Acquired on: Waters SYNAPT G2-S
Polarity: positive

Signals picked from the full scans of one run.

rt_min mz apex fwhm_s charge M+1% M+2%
7.28 284.294 8.3e2 13 - - -
7.28 547.346 6.9e2 5 - - -
7.30 280.096 1.3e3 91 - - -
7.36 184.107 7.2e2 9 - - -
7.37 200.141 7.5e2 9 - - -
7.38 289.164 7.5e2 7 - - -
7.40 214.914 1.0e3 11 - - -
7.44 652.434 1.3e3 4 - - -
7.58 182.185 1.1e4 9 1 14 -
7.61 287.146 1.1e3 21 - - -
7.64 271.150 9.2e3 7 1 8 -
7.64 289.139 1.7e3 12 - - -
7.64 117.084 6.6e2 14 - - -
7.67 273.166 5.2e4 11 1 15 1
7.67 335.140 1.5e3 9 - - -
7.67 251.183 1.0e3 12 - - -
7.67 392.754 6.7e2 13 - - -
7.70 199.093 8.9e2 11 - - -
7.73 239.086 2.6e4 9 1 13 -
7.73 217.103 1.4e4 9 1 12 -
7.73 173.076 1.0e4 11 1 8 -
7.73 155.065 6.3e3 9 1 10 -
7.73 111.037 2.9e3 9 - - -
7.73 255.059 8.5e2 9 - - -
7.79 158.184 1.4e3 13 - - -
7.79 291.112 8.1e2 18 - - -
7.82 229.138 1.4e4 15 1 10 -
7.82 243.118 9.8e2 18 - - -
8.04 185.110 6.2e3 7 - - -
8.07 104.002 7.2e2 74 - - -
8.07 194.113 6.6e2 29 - - -
8.10 257.134 1.6e4 8 1 13 -
8.10 236.165 2.6e3 22 - - -
8.10 273.109 1.1e3 8 - - -
8.10 104.064 6.7e2 18 - - -
8.22 177.122 2.4e3 11 1 20 -
8.25 331.211 1.2e4 9 1 15 -
8.25 255.118 3.7e3 14 - - -
8.25 309.227 1.4e3 8 - - -
8.25 347.183 1.2e3 9 - - -
8.25 200.139 6.7e2 17 - - -
8.28 214.911 6.3e2 15 - - -
8.31 179.102 1.1e3 9 - - -
8.33 329.195 2.5e3 7 - - -
8.36 96.954 4.3e3 273 - - -
8.36 133.059 1.1e3 7 - - -
8.40 105.027 2.9e3 7 - - -
8.40 161.090 1.8e3 8 - - -
8.40 171.144 1.6e3 12 - - -
8.40 118.058 1.1e3 16 - - -
8.40 104.002 6.5e2 12 - - -
8.44 233.076 2.3e4 8 1 15 -
8.44 149.054 1.1e4 7 1 12 -
8.44 137.981 2.1e3 248 - - -
8.44 200.141 7.5e2 105 - - -
8.50 211.062 8.1e2 13 - - -
8.50 126.965 6.5e2 13 - - -
8.53 163.070 9.8e2 10 - - -
8.53 99.506 6.3e2 11 - - -
8.55 277.103 2.3e3 7 - - -
8.55 213.106 1.1e3 18 - - -
8.60 301.162 1.6e3 8 - - -
8.60 199.127 6.8e2 11 - - -
8.60 130.960 6.3e2 23 - - -
8.62 232.986 7.0e3 8 - - -
8.62 234.984 4.9e3 8 - - -
8.62 170.992 2.9e3 8 - - -
8.62 108.998 1.2e3 8 - - -
8.62 254.969 9.2e2 8 - - -
8.68 174.007 8.7e2 41 - - -
8.68 194.114 7.9e2 12 - - -
8.68 104.002 7.7e2 21 - - -
8.70 252.023 8.8e2 36 - - -
8.75 389.257 2.1e3 7 1 15 -
8.77 367.272 1.2e3 7 - - -
8.77 316.180 9.7e2 11 - - -
8.82 315.179 1.5e4 8 1 12 -
8.82 118.024 1.1e3 13 - - -
8.82 331.154 9.7e2 8 - - -
8.85 137.036 9.5e3 35 1 13 5
8.85 151.052 9.6e2 19 - - -
8.85 329.157 6.8e2 13 - - -
8.88 76.998 1.7e3 31 - - -
8.88 281.051 6.9e2 39 - - -
8.88 357.173 6.3e2 27 - - -
8.94 178.063 1.7e3 25 - - -
8.94 235.043 1.1e3 8 - - -
8.94 251.016 7.5e2 44 - - -
8.96 125.980 7.0e2 11 - - -
9.02 313.163 4.0e3 7 - - -
9.02 173.159 9.3e2 8 - - -
9.05 180.169 6.7e2 6 - - -
9.06 226.177 2.6e3 5 - - -
9.06 266.171 1.9e3 5 - - -
9.06 208.166 1.2e3 5 - - -
9.23 268.965 4.8e3 7 - - -
9.23 270.962 4.8e3 6 - - -
9.23 272.959 2.0e3 9 - - -
9.23 206.969 1.4e3 6 - - -
9.23 144.976 1.0e3 11 - - -
9.23 225.039 9.0e2 9 - - -
9.23 290.947 8.9e2 9 - - -
9.23 142.961 6.7e2 22 - - -
9.26 299.110 3.3e3 7 1 9 -
9.36 286.957 1.2e3 5 - - -
9.36 285.129 1.1e3 8 - - -
9.36 284.961 8.0e2 5 3 53 -
9.38 373.225 2.8e3 9 - - -
9.41 213.143 2.6e4 8 1 10 -
9.47 137.958 7.0e2 25 - - -
9.47 172.166 6.8e2 7 - - -
9.49 218.151 1.7e3 8 - - -
9.52 261.108 5.3e4 7 1 11 1
9.52 163.070 4.5e3 12 1 11 -
9.52 105.026 3.5e3 10 1 8 -
9.52 277.083 1.4e3 11 - - -
9.52 308.207 1.1e3 29 - - -
9.52 199.177 7.7e2 7 - - -
9.55 118.058 1.0e3 14 - - -
9.55 233.114 7.5e2 15 - - -
9.55 245.133 6.7e2 7 - - -
9.58 157.078 8.2e2 8 - - -
9.58 269.097 6.3e2 13 - - -
9.61 371.208 8.6e2 7 - - -
9.61 229.138 8.1e2 42 - - -
9.66 283.151 1.8e3 10 - - -
9.66 243.156 9.7e2 10 - - -
9.68 149.018 1.5e3 8 - - -
9.72 250.176 4.0e3 8 1 12 -
9.72 192.155 7.8e2 44 - - -
9.72 193.153 7.7e2 8 - - -
9.72 301.076 7.1e2 25 - - -
9.76 192.134 3.7e3 6 1 12 -
9.79 181.117 1.3e3 13 - - -
9.80 259.092 2.3e3 8 1 14 -
9.80 297.218 7.2e2 6 - - -
9.83 381.256 8.8e3 7 - - -
9.83 240.229 7.7e3 9 - - -
9.83 365.281 5.6e3 7 - - -
9.83 365.173 1.8e3 7 - - -
9.83 343.298 1.7e3 7 - - -
9.91 200.234 8.8e2 9 - - -
9.91 209.111 6.9e2 12 - - -
9.94 158.148 9.5e3 7 - - -
9.94 249.182 3.5e3 7 - - -
9.94 244.260 3.3e3 7 - - -
9.94 289.177 2.9e3 7 - - -
9.94 267.193 1.0e3 7 - - -
9.94 305.154 7.9e2 12 - - -
9.97 325.213 2.8e3 11 - - -
9.97 365.208 2.2e3 11 - - -
9.97 381.184 1.5e3 12 - - -
10.00 225.147 1.0e3 9 - - -
10.00 195.133 7.2e2 11 - - -
10.04 288.289 8.9e3 9 1 18 -
10.04 172.164 3.0e3 7 - - -
10.04 214.249 2.8e3 9 1 16 -
10.04 627.240 8.5e2 9 - - -
10.04 345.206 6.3e2 17 - - -
10.09 271.187 5.8e3 9 - - -
10.09 244.261 5.7e3 9 1 12 -
10.09 228.266 2.6e3 9 - - -
10.09 304.285 1.7e3 11 - - -
10.09 611.267 9.0e2 11 - - -
10.12 425.143 3.0e4 6 1 20 -
10.12 264.080 2.0e3 11 - - -
10.16 409.168 1.4e4 6 1 26 -
10.16 387.185 6.3e3 6 - - -
10.16 255.155 2.9e3 11 - - -
10.16 105.063 2.7e3 8 - - -
10.16 219.134 9.7e2 8 - - -
10.16 259.130 7.7e2 8 - - -
10.19 299.184 2.7e3 5 - - -
10.19 171.133 2.3e3 7 - - -
10.19 192.156 6.6e2 12 - - -
10.19 217.119 6.4e2 17 - - -
10.22 411.147 1.8e3 8 - - -
10.22 257.116 1.1e3 7 - - -
10.22 343.214 1.0e3 5 - - -
10.25 373.189 1.8e3 10 - - -
10.25 395.173 1.6e3 8 - - -
10.30 307.134 1.1e3 14 - - -
10.30 243.081 7.5e2 12 - - -
10.33 149.017 1.3e4 9 - - -
10.33 245.076 1.1e4 10 - - -
10.33 163.034 2.3e3 9 - - -
10.33 121.022 1.3e3 9 - - -
10.36 209.150 1.5e3 14 - - -
10.36 267.156 1.3e3 11 - - -
10.36 239.089 9.8e2 13 - - -
10.40 269.171 1.5e3 9 - - -
10.40 785.311 1.3e3 9 - - -
10.43 250.998 6.2e3 7 - - -
10.43 174.987 4.9e3 9 - - -
10.43 98.977 4.4e3 9 - - -
10.43 329.007 3.0e3 7 - - -
10.43 476.178 2.5e3 9 - - -
10.43 460.203 2.0e3 9 - - -
10.43 141.952 1.4e3 116 - - -
10.43 249.183 1.3e3 11 - - -
10.43 769.334 1.0e3 9 - - -
10.48 350.257 3.6e3 25 1 31 -
10.52 252.121 2.3e3 8 - - -
10.55 645.920 7.9e2 9 - - -
10.55 537.221 7.3e2 7 - - -
10.58 278.097 1.7e3 7 - - -
10.58 601.390 1.5e3 9 2 52 -
10.61 535.349 1.7e3 5 2 52 -
10.61 285.203 1.4e3 9 - - -
10.61 72.930 1.1e3 112 - - -
10.61 557.361 1.1e3 7 2 84 -
10.61 579.377 1.0e3 7 2 105 -
10.61 507.212 7.2e2 9 - - -
10.64 329.232 2.6e3 9 - - -
10.64 338.344 1.6e3 74 - - -
10.64 523.187 9.0e2 15 - - -
10.64 194.113 8.4e2 9 - - -
10.64 213.886 7.5e2 33 - - -
10.64 189.159 6.3e2 11 - - -
10.70 304.300 3.3e3 7 - - -
10.70 316.321 8.4e2 13 - - -
10.73 272.293 2.0e3 9 - - -
10.73 303.122 6.4e2 9 - - -
10.76 209.186 2.9e3 8 - - -
10.76 210.188 8.6e2 6 - - -
10.76 153.122 6.6e2 7 - - -
10.79 213.181 8.7e2 17 - - -
10.83 257.097 8.5e2 12 - - -
10.83 399.153 7.8e2 8 - - -
10.85 239.159 2.1e3 8 - - -
10.85 241.175 1.6e3 8 - - -
10.85 254.081 1.3e3 10 - - -
10.87 122.958 8.9e2 10 - - -
10.87 219.171 8.7e2 8 - - -
10.87 173.074 7.2e2 21 - - -
10.93 337.237 3.3e3 11 1 30 -
10.93 353.213 2.1e3 9 - - -
10.93 235.165 1.0e3 27 - - -
10.93 285.240 7.4e2 34 - - -
10.96 293.208 4.6e3 9 1 16 -
10.96 191.175 1.2e3 11 - - -
10.96 135.110 9.5e2 20 - - -
10.96 309.186 8.5e2 16 - - -
10.96 309.182 8.0e2 10 - - -
10.96 253.214 7.2e2 20 - - -
10.99 186.180 4.3e3 13 1 10 -
10.99 167.064 7.8e2 13 - - -
11.03 337.107 6.5e4 9 1 16 -
11.03 149.054 1.3e4 9 1 12 -
11.03 353.081 8.4e3 7 1 20 -
11.03 435.206 3.7e3 9 1 26 -
11.03 105.027 3.0e3 9 - - -
11.03 451.181 2.7e3 9 1 19 -
11.03 357.242 2.0e3 7 - - -
11.03 581.273 1.3e3 9 - - -
11.03 341.197 1.0e3 13 - - -
11.03 307.189 1.0e3 22 - - -
11.03 118.058 9.8e2 13 - - -
11.03 395.212 9.0e2 9 - - -
11.03 379.224 7.7e2 11 - - -
11.06 253.139 2.2e3 13 - - -
11.06 597.248 8.7e2 9 - - -
11.06 576.320 7.0e2 11 - - -
11.12 283.188 1.1e3 18 - - -
11.14 223.108 7.9e2 11 - - -
11.18 839.321 1.0e4 7 1 48 -
11.18 823.346 9.2e3 7 1 47 13
11.18 818.391 4.8e3 13 1 45 8
11.18 229.083 1.4e3 5 - - -
11.18 182.957 9.7e2 94 - - -
11.18 271.168 9.6e2 15 - - -
11.21 430.895 9.8e3 6 - - -
11.21 432.892 8.5e3 6 - - -
11.21 428.898 4.7e3 6 - - -
11.21 318.923 4.4e3 6 - - -
11.21 320.920 4.4e3 6 - - -
11.21 354.288 4.2e3 8 - - -
11.21 314.342 2.6e3 8 - - -
11.21 322.918 2.3e3 6 - - -
11.21 208.949 1.9e3 6 - - -
11.21 175.127 1.2e3 16 - - -
11.21 103.069 1.1e3 8 - - -
11.21 359.243 9.7e2 8 - - -
11.21 283.186 9.6e2 16 - - -
11.21 392.112 7.2e2 8 - - -
11.24 402.364 1.3e4 9 1 27 -
11.24 332.333 8.7e3 9 1 24 -
11.24 322.182 1.6e3 9 1 28 -
11.24 98.977 1.1e3 6 - - -
11.27 241.881 1.2e3 99 - - -
11.27 339.161 7.6e2 27 - - -
11.27 368.054 7.4e2 9 - - -
11.33 251.162 1.0e3 16 - - -
11.36 372.351 4.1e3 5 - - -
11.36 149.017 1.9e3 9 - - -
11.36 283.262 1.2e3 12 - - -
11.39 241.175 1.6e3 7 - - -
11.39 227.197 1.1e3 16 - - -
11.39 115.957 1.1e3 96 - - -
11.39 281.172 6.4e2 5 - - -
11.44 326.379 1.0e4 7 1 22 -
11.44 200.197 5.1e3 7 - - -
11.44 255.191 1.3e3 7 - - -
11.44 315.196 1.0e3 10 - - -
11.44 211.165 7.8e2 16 - - -
11.44 236.164 7.7e2 72 - - -
11.44 137.958 6.7e2 54 - - -
11.44 237.218 6.3e2 9 - - -
11.47 327.080 2.3e4 7 1 22 -
11.47 299.219 1.3e3 12 - - -
11.47 199.165 9.8e2 7 - - -
11.51 479.283 1.3e3 9 - - -
11.51 435.214 1.3e3 10 - - -
11.51 416.381 1.0e3 10 - - -
11.51 398.171 9.6e2 11 - - -
11.51 451.194 8.0e2 8 - - -
11.51 427.288 6.8e2 26 - - -
11.56 307.094 1.9e3 6 - - -
11.56 309.183 8.5e2 17 - - -
11.61 437.321 1.9e3 8 - - -
11.61 285.093 1.6e3 8 - - -
11.61 399.366 1.1e3 6 - - -
11.61 406.126 1.0e3 4 - - -
11.61 181.118 9.6e2 12 - - -
11.61 237.182 9.5e2 8 - - -
11.63 289.154 7.7e3 5 - - -
11.63 357.173 2.7e3 53 1 37 -
11.63 397.168 1.6e3 55 - - -
11.63 296.296 9.0e2 12 - - -
11.63 347.127 6.9e2 6 - - -
11.63 195.170 6.6e2 6 - - -
11.67 98.977 6.3e3 9 - - -
11.67 267.171 3.8e3 5 - - -
11.67 211.105 3.6e3 9 - - -
11.67 413.143 1.2e3 51 1 36 -
11.67 253.213 7.8e2 17 - - -
11.70 161.090 1.0e4 9 - - -
11.70 235.167 9.5e3 9 - - -
11.70 249.182 7.8e3 9 1 12 -
11.70 133.058 2.8e3 9 - - -
11.70 177.123 2.3e3 11 - - -
11.70 176.115 1.7e3 11 - - -
11.70 287.198 1.5e3 9 - - -
11.70 609.395 1.4e3 9 1 18 -
11.70 175.106 8.2e2 11 - - -
11.70 118.071 6.7e2 9 - - -
11.70 91.047 6.6e2 12 - - -
11.75 430.396 7.4e3 7 - - -
11.75 275.108 3.3e3 9 - - -
11.75 565.368 2.5e3 9 2 48 -
11.75 587.383 2.0e3 9 - - -
11.75 209.150 1.8e3 9 - - -
11.75 263.197 7.0e2 16 - - -
11.75 311.199 6.9e2 12 - - -
11.79 457.298 3.5e3 9 - - -
11.79 521.339 3.1e3 9 2 69 -
11.79 543.353 3.1e3 9 2 71 -
11.79 283.078 2.6e3 16 1 18 -
11.79 241.213 7.7e2 16 - - -
11.79 429.304 6.3e2 9 - - -
11.79 469.297 6.3e2 8 - - -
11.82 499.324 2.9e3 8 2 56 -
11.82 980.637 2.1e3 8 - - -
11.82 876.566 1.7e3 8 - - -
11.82 297.217 1.3e3 8 - - -
11.82 428.381 7.4e2 8 - - -
11.85 892.579 8.0e3 8 1 46 23
11.85 355.227 8.0e3 6 - - -
11.85 936.607 5.0e3 10 1 50 -
11.85 577.220 4.5e3 8 1 28 9
11.85 561.246 3.7e3 8 - - -
11.85 477.311 2.9e3 10 2 54 -
11.85 400.383 2.8e3 6 - - -
11.85 832.538 2.7e3 13 - - -
11.85 105.063 2.3e3 13 - - -
11.85 556.290 2.1e3 10 - - -
11.85 255.133 1.4e3 10 - - -
11.85 219.170 1.3e3 8 - - -
11.85 495.256 1.3e3 19 - - -
11.85 455.296 1.0e3 8 - - -
11.85 446.784 7.9e2 8 - - -
11.85 480.290 7.2e2 11 - - -
11.85 752.613 7.0e2 73 - - -
11.89 365.140 5.3e4 9 1 21 4
11.89 848.550 1.3e4 9 1 50 7
11.89 381.114 1.2e4 13 1 20 -
11.89 163.070 5.9e3 9 - - -
11.89 325.214 5.0e3 11 1 17 -
11.89 105.027 3.9e3 11 - - -
11.89 118.058 1.8e3 13 - - -
11.89 371.189 1.6e3 32 - - -
11.89 788.505 1.6e3 11 1 52 -
11.89 479.284 1.4e3 17 - - -
11.89 962.458 1.2e3 9 1 36 -
11.89 480.282 7.7e2 15 - - -
11.92 804.520 1.3e4 9 1 54 14
11.92 760.491 3.4e3 11 1 43 -
11.92 243.882 1.1e3 149 - - -
11.92 825.449 8.9e2 9 - - -
11.92 341.199 8.4e2 11 - - -
